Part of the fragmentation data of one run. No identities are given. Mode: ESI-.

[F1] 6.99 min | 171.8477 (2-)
52.400 [1], 60.608 [1], 75.154 [1], 80.917 [19], 86.961 [1], 90.110 [1], 111.111 [1], 118.689 [1], 127.905 [1], 130.445 [1], 134.865 [4], 136.863 [2], 156.725 [1], 165.124 [1], 171.848 [100]

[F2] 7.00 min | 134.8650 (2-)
55.830 [1], 57.770 [1], 62.597 [1], 64.529 [1], 74.009 [1], 75.476 [1], 89.401 [1], 94.321 [1], 95.399 [1], 100.230 [1], 120.711 [1], 134.865 [100]

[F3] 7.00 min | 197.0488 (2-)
61.612 [1], 65.385 [1], 67.682 [1], 79.957 [3], 82.053 [1], 84.550 [1], 84.654 [1], 84.725 [1], 94.981 [12], 101.461 [1], 120.320 [1], 155.391 [2], 165.023 [2], 195.523 [2], 197.049 [100]

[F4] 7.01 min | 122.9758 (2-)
64.970 [2], 79.957 [54], 94.981 [50], 122.976 [100]

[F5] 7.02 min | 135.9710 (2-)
50.149 [1], 79.957 [1], 80.965 [7], 105.961 [3], 109.942 [9], 135.971 [100]

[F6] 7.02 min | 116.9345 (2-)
73.029 [3], 99.926 [16], 116.934 [100]

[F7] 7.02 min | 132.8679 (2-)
50.767 [1], 64.476 [1], 69.062 [1], 69.302 [1], 70.691 [1], 80.604 [1], 81.142 [1], 86.870 [1], 91.633 [1], 94.153 [1], 103.307 [1], 103.839 [1], 104.298 [1], 109.371 [1], 120.162 [1], 132.868 [100], 136.110 [1], 143.931 [1]

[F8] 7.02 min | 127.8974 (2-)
62.584 [1], 64.890 [1], 76.929 [1], 81.856 [1], 83.193 [1], 83.381 [1], 83.798 [1], 89.696 [1], 90.113 [1], 100.873 [1], 103.740 [1], 110.075 [1], 112.145 [1], 113.083 [1], 127.897 [100], 145.953 [1]

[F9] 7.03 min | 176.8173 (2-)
52.335 [1], 53.502 [1], 78.919 [12], 94.875 [1], 95.763 [1], 111.391 [1], 111.508 [1], 111.746 [1], 114.936 [1], 116.727 [1], 128.314 [1], 136.755 [1], 176.818 [100], 198.800 [1]

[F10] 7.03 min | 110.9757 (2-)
53.102 [1], 59.608 [1], 64.371 [1], 72.700 [1], 73.809 [1], 74.553 [1], 79.277 [1], 79.957 [10], 90.263 [1], 95.934 [1], 95.952 [3], 109.364 [1], 110.976 [100]

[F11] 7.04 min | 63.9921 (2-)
63.962 [1], 63.992 [100]

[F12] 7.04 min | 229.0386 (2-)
73.202 [2], 84.202 [2], 91.633 [2], 96.003 [2], 96.960 [28], 99.926 [3], 100.934 [2], 102.430 [3], 116.929 [22], 129.226 [2], 129.837 [2], 138.950 [4], 140.965 [3], 162.690 [2], 166.944 [12], 184.955 [4], 229.039 [100], 248.536 [2]

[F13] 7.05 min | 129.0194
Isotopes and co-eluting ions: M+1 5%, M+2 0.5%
85.029 [100], 129.019 [12]

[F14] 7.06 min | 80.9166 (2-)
80.917 [100]

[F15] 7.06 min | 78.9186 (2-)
78.919 [100]

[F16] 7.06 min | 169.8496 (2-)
78.919 [6], 80.917 [12], 134.866 [1], 169.850 [100]

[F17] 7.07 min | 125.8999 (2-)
71.434 [1], 125.900 [100]

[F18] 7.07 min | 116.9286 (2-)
73.029 [2], 99.926 [10], 116.929 [100]

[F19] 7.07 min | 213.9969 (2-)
61.988 [20], 85.029 [85], 129.019 [100], 132.868 [12], 134.866 [10]

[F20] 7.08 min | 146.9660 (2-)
61.988 [100]

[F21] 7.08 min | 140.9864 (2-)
56.384 [1], 56.419 [1], 59.013 [16], 60.809 [1], 63.201 [1], 65.361 [1], 65.369 [1], 68.998 [1], 70.724 [1], 76.424 [1], 80.916 [1], 85.391 [1], 94.461 [1], 96.960 [21], 112.541 [1], 122.976 [13], 133.658 [1], 140.986 [100]

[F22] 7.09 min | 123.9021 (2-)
74.097 [1], 79.957 [1], 94.981 [1], 95.980 [1], 123.902 [100]

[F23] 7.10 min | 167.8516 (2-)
78.919 [19], 132.868 [1], 167.852 [100]

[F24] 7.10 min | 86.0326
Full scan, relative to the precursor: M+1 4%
62.086 [2], 63.075 [2], 69.058 [2], 86.033 [100]

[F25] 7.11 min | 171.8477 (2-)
80.917 [19], 171.848 [100]

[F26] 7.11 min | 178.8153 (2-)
78.919 [6], 80.917 [6], 80.965 [1], 83.147 [1], 86.584 [1], 91.634 [1], 99.926 [1], 103.935 [1], 131.854 [1], 132.079 [1], 178.815 [100], 184.371 [1]

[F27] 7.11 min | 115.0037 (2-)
71.013 [100], 71.050 [12], 97.931 [4], 115.004 [46]

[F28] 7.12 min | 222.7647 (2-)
78.919 [2], 80.917 [2], 91.632 [1], 94.239 [1], 222.765 [100], 241.113 [1]

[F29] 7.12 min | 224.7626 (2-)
55.848 [1], 78.919 [1], 80.916 [4], 83.596 [1], 86.958 [1], 91.300 [1], 94.094 [1], 112.703 [1], 113.045 [1], 116.606 [1], 122.976 [4], 131.362 [1], 153.637 [1], 160.717 [1], 187.971 [1], 224.763 [100]

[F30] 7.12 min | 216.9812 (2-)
93.035 [14], 96.960 [6], 137.025 [100], 216.981 [12]

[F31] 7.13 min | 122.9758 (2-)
64.970 [2], 79.957 [57], 94.981 [51], 122.976 [100]

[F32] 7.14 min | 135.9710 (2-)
80.965 [6], 105.960 [2], 109.942 [8], 135.971 [100]

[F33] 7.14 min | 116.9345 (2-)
73.029 [2], 99.926 [14], 116.935 [100]

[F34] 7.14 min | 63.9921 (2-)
63.962 [1], 63.992 [100]

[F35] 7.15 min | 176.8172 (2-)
55.589 [1], 62.539 [1], 65.697 [1], 66.274 [1], 78.919 [15], 84.204 [1], 84.909 [1], 88.935 [1], 89.654 [1], 105.419 [1], 111.975 [1], 114.937 [1], 130.737 [1], 137.063 [1], 137.687 [1], 140.003 [1], 156.746 [1], 176.818 [100]

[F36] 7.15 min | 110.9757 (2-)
50.750 [1], 79.168 [1], 79.957 [9], 80.965 [1], 95.934 [1], 95.952 [3], 100.972 [1], 110.976 [100], 118.103 [1]

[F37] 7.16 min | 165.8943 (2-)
61.988 [42], 79.957 [4], 80.917 [100], 165.894 [26]

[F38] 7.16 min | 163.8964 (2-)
61.988 [49], 78.919 [100], 163.897 [18]

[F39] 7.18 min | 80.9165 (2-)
80.917 [100]

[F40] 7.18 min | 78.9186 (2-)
78.919 [100]

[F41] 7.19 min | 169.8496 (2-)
78.919 [6], 80.917 [12], 169.850 [100]

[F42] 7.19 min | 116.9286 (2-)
73.029 [2], 99.926 [11], 116.929 [100]

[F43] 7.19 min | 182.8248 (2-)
78.919 [37], 80.917 [44], 182.825 [100]

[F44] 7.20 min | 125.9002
125.900 [100], 125.929 [24]

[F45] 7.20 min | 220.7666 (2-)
78.919 [5], 80.917 [1], 89.189 [1], 116.929 [1], 176.214 [1], 218.152 [1], 220.767 [100]

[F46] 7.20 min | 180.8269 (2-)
78.919 [86], 80.917 [13], 80.965 [7], 99.926 [8], 180.827 [100]

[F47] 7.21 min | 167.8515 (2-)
78.919 [17], 167.852 [100]

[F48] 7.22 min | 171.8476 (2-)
80.917 [19], 171.848 [100]

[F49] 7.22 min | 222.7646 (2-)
78.919 [3], 80.917 [2], 222.765 [100]

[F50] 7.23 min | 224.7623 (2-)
78.919 [1], 80.917 [4], 122.976 [2], 224.763 [100]

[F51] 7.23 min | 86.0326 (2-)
55.712 [2], 57.185 [2], 60.232 [2], 60.620 [2], 62.644 [2], 65.229 [2], 68.052 [2], 73.889 [2], 80.750 [2], 86.033 [100], 87.559 [2]

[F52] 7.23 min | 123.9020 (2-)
79.957 [2], 94.981 [1], 95.976 [1], 95.980 [1], 95.984 [1], 123.902 [100]

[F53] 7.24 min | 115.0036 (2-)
71.013 [100], 71.050 [8], 115.004 [42]

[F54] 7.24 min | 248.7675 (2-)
167.852 [74], 169.850 [100]

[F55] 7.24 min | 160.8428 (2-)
78.919 [100], 80.917 [91], 160.843 [47]

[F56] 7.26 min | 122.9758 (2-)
64.970 [2], 79.957 [57], 94.981 [49], 122.976 [100]

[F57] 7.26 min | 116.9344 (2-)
73.029 [3], 85.335 [1], 99.926 [14], 116.934 [100]

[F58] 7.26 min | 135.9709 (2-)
79.957 [1], 80.965 [5], 105.961 [2], 109.942 [9], 135.971 [100]

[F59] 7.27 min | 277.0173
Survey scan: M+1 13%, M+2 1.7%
93.035 [100], 277.018 [25]

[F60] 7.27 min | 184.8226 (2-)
80.917 [83], 96.960 [11], 184.823 [100]

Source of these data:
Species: Mus musculus
Acquired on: Thermo Exactive Plus Orbitrap
Study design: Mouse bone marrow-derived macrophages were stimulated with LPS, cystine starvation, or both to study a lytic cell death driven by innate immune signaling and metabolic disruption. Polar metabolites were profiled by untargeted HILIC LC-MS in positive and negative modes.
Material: bone marrow-derived macrophages
Genotype: wild type
Method: HILIC, negative mode
Time: 9 h
Treatment: LPS
Dataset: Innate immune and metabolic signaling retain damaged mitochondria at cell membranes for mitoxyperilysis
